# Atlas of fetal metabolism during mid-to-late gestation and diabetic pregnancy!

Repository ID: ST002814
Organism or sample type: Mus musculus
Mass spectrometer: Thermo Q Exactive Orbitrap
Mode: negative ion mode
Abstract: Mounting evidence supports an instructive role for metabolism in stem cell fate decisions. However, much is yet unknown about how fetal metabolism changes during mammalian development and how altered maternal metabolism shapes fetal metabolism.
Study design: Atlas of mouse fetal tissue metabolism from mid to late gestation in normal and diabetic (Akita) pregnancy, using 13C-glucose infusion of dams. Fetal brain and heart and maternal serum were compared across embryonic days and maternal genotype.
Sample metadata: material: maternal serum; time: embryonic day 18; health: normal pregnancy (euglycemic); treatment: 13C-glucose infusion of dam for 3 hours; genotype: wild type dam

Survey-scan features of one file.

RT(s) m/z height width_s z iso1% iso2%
1167 154.946 2.6e4 204 - - -
1167 312.901 2.0e4 300 - - -
1167 78.957 1.7e4 319 - - -
1171 184.986 2.6e4 122 - - -
1171 311.168 1.8e4 200 - - -
1171 224.947 1.4e4 290 - - -
1174 206.936 2.1e4 290 - - -
1174 194.963 1.9e4 276 - - -
1185 118.950 1.9e4 287 - - -
1188 182.937 7.2e4 21 - - -
1188 234.944 3.1e4 294 - - -
1188 185.028 1.8e4 57 - - -
1188 320.890 1.4e4 246 - - -
1192 354.877 5.7e4 296 - - -
1192 96.959 1.4e4 342 - - -
1195 336.867 2.8e4 342 - - -
1199 74.023 2.6e4 336 - - -
1199 235.952 1.9e4 238 - - -
1206 182.898 6.9e4 32 - - -
1206 184.985 2.3e4 43 - - -
1213 182.935 8.3e4 61 - - -
1213 184.932 2.7e4 142 - - -
1217 95.004 1.5e4 75 - - -
1217 262.907 1.5e4 211 - - -
1221 183.030 7.2e4 29 - - -
1221 184.895 1.7e4 25 - - -
1221 94.982 1.2e4 35 - - -
1224 182.946 2.0e4 36 - - -
1224 117.039 1.3e4 311 - - -
1224 248.927 1.2e4 290 - - -
1224 192.918 1.1e4 265 - - -
1231 314.885 9.5e4 299 - - -
1235 182.987 6.9e4 50 - - -
1242 268.919 1.1e4 247 - - -
1242 83.993 1.1e4 297 - - -
1246 255.918 1.9e4 283 - - -
1246 94.969 1.6e4 149 - - -
1246 256.915 1.4e4 278 - - -
1252 182.896 6.7e4 64 - - -
1252 252.943 3.4e4 269 - - -
1252 394.858 1.4e4 278 - - -
1256 254.918 1.8e5 289 - - -
1256 160.963 2.7e4 290 - - -
1256 178.974 2.6e4 294 - - -
1256 173.969 1.7e4 279 - - -
1256 355.877 1.1e4 289 - - -
1260 182.930 3.7e4 25 - - -
1260 182.978 2.4e4 25 - - -
1260 198.948 2.2e4 268 - - -
1263 182.991 6.5e4 46 - - -
1263 254.930 2.2e4 262 - - -
1263 315.884 1.9e4 288 - - -
1267 182.937 7.0e4 32 - - -
1270 154.971 4.6e4 258 - - -
1270 332.895 4.3e4 288 - - -
1270 294.910 3.7e4 290 - - -
1270 184.934 2.3e4 28 - - -
1274 134.984 6.5e4 297 - - -
1274 133.017 1.5e4 275 - - -
1274 182.998 1.3e4 89 - - -
1274 354.902 1.1e4 299 - - -
1277 194.951 1.3e5 283 - - -
1277 182.898 6.6e4 25 - - -
1277 192.974 2.7e4 276 - - -
1277 292.915 2.3e4 247 - - -
1277 184.895 2.1e4 49 - - -
1277 348.860 1.5e4 226 - - -
1281 183.027 7.8e4 49 - - -
1281 152.982 4.6e4 236 - - -
1284 172.969 3.0e5 286 - - -
1284 328.924 2.1e5 277 - - -
1284 120.971 1.9e5 345 - - -
1284 154.958 6.8e4 286 - - -
1284 330.920 2.1e4 281 - - -
1284 372.913 1.1e4 261 - - -
1288 316.881 1.2e4 215 - - -
1288 412.867 1.2e4 172 - - -
1291 182.987 6.3e4 46 - - -
1291 176.941 3.2e4 283 - - -
1291 372.875 3.1e4 268 - - -
1295 250.947 3.1e5 275 - - -
1295 165.942 1.1e4 293 - - -
1298 329.923 3.4e4 277 - - -
1298 251.946 3.2e4 268 - - -
1298 232.936 1.5e4 268 - - -
1298 95.003 1.2e4 98 - - -
1298 447.994 1.2e4 247 - - -
1302 245.976 1.2e4 257 - - -
1302 228.927 1.1e4 98 - - -
1305 234.931 1.8e4 299 - - -
1305 75.993 1.7e4 304 - - -
1305 328.887 1.6e4 218 - - -
1309 272.916 2.3e4 204 1 30 -
1309 276.925 2.2e4 258 - - -
1312 272.929 1.3e4 254 - - -
1319 212.949 3.5e4 236 1 17 -
1319 232.948 2.6e4 244 - - -
1319 370.891 1.6e4 197 - - -
1319 212.962 1.1e4 229 - - -
1323 168.960 4.1e4 258 - - -
